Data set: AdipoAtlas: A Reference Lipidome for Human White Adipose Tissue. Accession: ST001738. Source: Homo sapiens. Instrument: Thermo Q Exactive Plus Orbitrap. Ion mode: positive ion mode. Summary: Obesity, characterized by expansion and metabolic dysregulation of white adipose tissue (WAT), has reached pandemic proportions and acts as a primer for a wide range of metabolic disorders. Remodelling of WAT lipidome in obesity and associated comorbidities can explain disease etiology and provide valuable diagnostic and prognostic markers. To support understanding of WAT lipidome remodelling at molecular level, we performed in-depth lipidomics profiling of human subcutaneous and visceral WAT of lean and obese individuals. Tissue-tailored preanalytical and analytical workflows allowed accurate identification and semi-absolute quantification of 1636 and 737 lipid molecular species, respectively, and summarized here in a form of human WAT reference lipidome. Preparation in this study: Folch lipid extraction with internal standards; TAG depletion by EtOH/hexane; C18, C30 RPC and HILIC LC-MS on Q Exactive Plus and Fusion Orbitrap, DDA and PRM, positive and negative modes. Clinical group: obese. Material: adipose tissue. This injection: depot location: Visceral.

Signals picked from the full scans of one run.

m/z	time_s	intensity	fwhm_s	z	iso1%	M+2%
157.975	168	6.3e6	8	-	-	-
200.997	168	5.0e6	8	-	-	-
199.001	170	2.0e7	5	1	7	-
153.114	170	3.8e6	2	-	-	-
212.118	172	1.7e7	2	-	-	-
157.975	172	9.6e6	4	-	-	-
214.090	173	5.2e7	18	-	-	-
151.098	175	4.8e6	5	-	-	-
213.121	175	1.7e7	3	1	6	-
288.290	175	9.7e6	3	1	16	-
199.001	176	2.4e7	11	1	7	38
181.028	176	4.0e6	5	1	7	-
151.098	181	5.3e6	12	-	-	-
153.114	181	4.5e6	6	1	8	3
159.970	182	4.0e6	11	1	5	-
153.114	187	4.3e6	4	-	-	-
550.629	189	4.9e6	2	1	40	8
181.028	192	5.9e6	2	-	-	-
214.090	193	4.5e7	15	-	-	-
199.001	195	2.6e7	4	-	-	-
151.098	195	4.9e6	8	-	-	-
153.114	195	4.4e6	4	-	-	-
157.975	196	1.2e7	4	1	5	38
158.013	196	4.7e6	4	-	-	-
181.029	198	6.0e6	3	1	6	-
199.001	199	2.7e7	3	1	6	38
157.975	199	1.1e7	3	1	5	37
158.013	199	4.1e6	2	-	-	-
157.975	203	1.1e7	3	-	-	-
181.028	207	5.6e6	2	-	-	-
151.098	207	4.6e6	13	-	-	-
214.090	209	6.2e7	19	-	-	-
158.027	209	5.6e6	8	-	-	-
199.001	213	3.1e7	5	1	6	40
326.378	213	2.3e7	4	1	23	2
181.028	213	7.4e6	5	-	-	-
158.013	214	5.0e6	4	1	6	-
157.975	214	1.2e7	4	1	4	38
199.001	218	3.2e7	2	1	7	40
157.975	218	1.3e7	2	-	-	-
181.028	218	7.3e6	2	-	-	-
158.013	218	5.3e6	2	1	5	-
159.970	218	5.0e6	2	-	-	-
199.001	221	3.0e7	4	-	-	-
158.013	221	4.9e6	4	-	-	-
157.975	221	1.3e7	4	-	-	-
214.090	222	4.6e7	10	-	-	-
163.098	223	7.5e6	6	-	-	-
151.098	224	4.4e6	4	-	-	-
306.290	224	4.2e6	4	1	22	-
200.997	224	1.2e7	10	1	6	14
181.028	224	6.0e6	7	1	7	-
153.114	224	4.2e6	11	1	7	-
752.559	226	2.7e7	7	1	50	11
750.543	226	2.0e7	7	1	47	-
332.331	226	1.7e7	3	1	25	3
748.527	226	5.1e6	5	1	49	-
724.527	227	3.4e7	5	1	47	9
151.098	228	4.3e6	5	-	-	-
157.975	229	1.0e7	6	1	4	51
768.554	229	4.3e6	4	1	52	-
214.090	230	4.8e7	5	-	-	-
158.027	230	4.3e6	6	-	-	-
199.001	231	3.2e7	5	1	7	39
724.527	232	3.0e7	3	1	45	-
752.559	232	1.5e7	3	1	50	10
157.975	232	1.3e7	3	1	4	38
768.554	232	1.2e7	3	1	46	9
750.543	232	9.7e6	3	1	47	-
728.559	232	9.2e6	3	1	47	-
726.544	232	6.6e6	3	1	47	-
304.300	233	2.5e7	3	1	22	2
157.975	234	1.2e7	2	-	-	-
159.970	234	4.5e6	2	-	-	-
368.425	237	1.1e7	4	1	26	3
728.559	237	1.0e7	2	1	46	-
724.527	237	9.0e6	2	1	45	-
768.553	237	7.3e6	2	1	50	-
726.544	237	6.8e6	2	1	46	-
752.559	237	5.0e6	2	1	51	-
366.218	237	4.4e6	2	1	24	-
151.098	237	4.3e6	3	-	-	-
199.001	239	3.4e7	5	1	7	1
700.527	239	1.9e7	5	1	45	-
157.975	239	1.2e7	3	-	-	-
702.544	239	1.0e7	5	1	45	9
744.554	239	7.9e6	2	1	43	-
181.028	239	5.9e6	5	-	-	-
159.970	239	4.8e6	3	-	-	-
151.098	240	3.8e6	4	-	-	-
298.347	244	4.1e7	4	1	22	2
211.012	244	4.2e6	7	1	5	-
158.013	244	3.9e6	2	-	-	-
199.001	245	3.4e7	5	1	7	42
744.554	245	9.5e6	4	1	46	-
746.570	245	5.7e6	5	1	47	12
151.098	245	5.2e6	7	-	-	-
716.522	245	4.4e6	4	1	42	-
199.039	245	4.3e6	7	-	-	-
181.028	245	7.7e6	5	-	-	-
718.538	245	7.0e6	4	1	46	9
153.114	246	4.8e6	7	1	8	4
157.975	247	1.4e7	7	1	4	37
158.013	247	5.3e6	5	-	-	-
214.090	248	5.3e7	21	-	-	-
284.331	249	7.2e6	3	1	18	-
163.098	251	7.0e6	7	-	-	-
158.027	251	4.5e6	11	-	-	-
199.001	252	2.8e7	3	1	6	41
157.975	252	1.3e7	3	-	-	-
181.028	252	7.1e6	2	-	-	-
158.013	252	5.6e6	3	-	-	-
159.970	252	4.9e6	3	-	-	-
181.028	257	1.2e7	4	1	7	-
199.001	258	3.5e7	4	1	7	40
199.039	258	4.8e6	3	-	-	-
211.012	258	4.2e6	3	-	-	-
163.098	259	7.4e6	4	-	-	-
151.098	259	5.8e6	9	1	8	2
153.114	259	5.3e6	8	1	7	-
157.975	262	1.5e7	4	1	4	38
158.013	262	8.8e6	4	1	4	-
421.259	262	4.0e6	8	2	42	-
214.090	263	5.8e7	10	-	-	-
181.028	266	1.2e7	3	-	-	-
158.013	267	7.4e6	3	-	-	-
159.970	267	4.6e6	3	-	-	-
199.001	269	2.7e7	2	-	-	-
200.997	269	1.1e7	2	-	-	-
157.975	269	1.1e7	2	1	4	40
181.028	269	8.3e6	2	-	-	-
158.013	269	6.0e6	2	-	-	-
199.039	269	4.0e6	2	-	-	-
151.098	273	6.3e6	2	-	-	-
157.975	276	1.4e7	6	1	5	39
200.997	276	1.3e7	6	1	7	14
158.013	276	8.1e6	6	1	5	-
199.039	276	4.8e6	6	1	7	-
151.098	277	4.9e6	5	-	-	-
199.001	280	3.6e7	2	1	7	38
181.029	280	1.5e7	2	1	6	-
151.098	280	4.8e6	3	-	-	-
165.051	280	4.3e6	2	1	6	15
199.999	280	3.9e6	2	1	7	17
163.098	284	6.3e6	7	1	10	-
199.001	291	3.1e7	3	1	7	45
181.029	291	1.3e7	4	1	7	-
151.098	291	4.5e6	6	-	-	-
153.114	291	4.0e6	7	1	9	7
199.039	291	5.4e6	9	-	-	-
211.012	291	4.3e6	5	1	5	-
157.975	293	1.6e7	5	1	5	39
158.013	293	1.0e7	5	-	-	-
199.001	293	3.3e7	3	-	-	-
151.098	293	3.8e6	2	-	-	-
199.001	296	3.1e7	3	1	7	40
181.028	296	1.3e7	5	1	7	-
157.975	296	1.3e7	3	1	5	38
158.013	296	8.5e6	3	1	4	-
199.039	296	5.9e6	3	-	-	-
211.012	296	4.4e6	3	-	-	-
165.051	296	3.9e6	5	-	-	-
170.190	296	3.9e6	2	-	-	-
170.190	299	7.5e6	3	1	12	-
214.090	301	5.4e7	23	-	-	-
157.975	302	1.4e7	8	1	4	38
158.013	302	8.8e6	8	1	4	-
151.098	302	4.8e6	3	-	-	-
181.029	304	1.2e7	6	-	-	-
151.098	305	4.6e6	6	-	-	-
199.039	306	5.1e6	7	-	-	-
211.012	306	3.9e6	7	1	4	-
199.001	311	2.9e7	4	1	6	41
181.029	311	1.4e7	3	1	7	-
157.975	311	1.0e7	4	-	-	-
211.012	311	3.9e6	3	-	-	-
199.001	315	2.9e7	2	1	6	40
181.029	315	1.3e7	2	1	7	-
157.975	315	1.1e7	2	-	-	-
158.013	315	7.2e6	2	1	4	-
151.098	315	5.1e6	2	-	-	-
199.039	315	4.8e6	2	1	7	-
198.185	315	4.4e6	10	-	-	-
159.970	315	4.3e6	2	-	-	-
211.012	315	3.9e6	2	-	-	-
158.013	318	6.6e6	4	-	-	-
151.098	319	5.8e6	5	1	8	-
153.114	319	5.0e6	7	1	9	5
200.997	325	6.4e6	2	-	-	-
181.028	325	6.1e6	2	-	-	-
181.029	327	1.1e7	3	1	6	-
200.997	327	1.0e7	6	1	6	14
157.975	327	8.6e6	5	-	-	-
178.134	327	6.2e6	3	1	10	2
158.013	327	6.1e6	6	1	4	-
153.114	327	4.1e6	4	1	8	5
199.001	331	2.5e7	6	-	-	-
181.028	331	1.2e7	2	-	-	-
157.975	331	9.0e6	2	1	5	-
199.039	331	4.7e6	6	-	-	-
